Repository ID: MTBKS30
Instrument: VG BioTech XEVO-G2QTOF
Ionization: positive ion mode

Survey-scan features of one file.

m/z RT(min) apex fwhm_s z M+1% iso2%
191.963 11.21 2.0e2 4 - - -
693.465 11.21 1.9e2 3 - - -
365.174 11.21 1.6e2 8 - - -
585.482 11.21 1.3e2 3 - - -
270.283 11.22 3.8e2 6 - - -
605.402 11.22 3.7e2 4 - - -
142.095 11.22 2.8e2 14 - - -
540.454 11.22 2.4e2 3 1 49 -
129.066 11.22 1.5e2 5 - - -
626.661 11.22 1.5e2 7 - - -
179.062 11.22 1.2e2 3 - - -
187.126 11.23 3.6e2 17 - - -
289.143 11.23 3.3e2 8 - - -
79.018 11.23 2.8e2 4 - - -
561.375 11.23 2.5e2 7 - - -
367.189 11.23 2.5e2 15 - - -
459.315 11.23 2.0e2 4 - - -
59.060 11.23 1.7e2 7 - - -
567.159 11.23 1.3e2 8 - - -
233.081 11.24 2.6e2 4 - - -
256.263 11.24 2.2e2 4 - - -
584.475 11.24 2.1e2 5 - - -
184.984 11.24 2.0e2 7 - - -
399.196 11.24 1.8e2 8 - - -
128.107 11.24 1.7e2 8 - - -
111.090 11.24 1.4e2 5 - - -
114.090 11.24 1.3e2 5 - - -
767.504 11.24 1.3e2 5 - - -
240.159 11.24 4.4e2 13 - - -
473.320 11.24 3.6e2 3 - - -
224.164 11.24 2.7e2 14 - - -
187.130 11.24 2.2e2 5 - - -
283.267 11.24 1.9e2 6 - - -
452.402 11.24 1.6e2 4 - - -
653.374 11.24 1.6e2 6 - - -
649.422 11.25 2.1e2 9 - - -
429.305 11.25 1.6e2 2 - - -
605.416 11.25 1.5e2 6 - - -
474.330 11.25 1.5e2 2 - - -
452.390 11.25 1.5e2 6 - - -
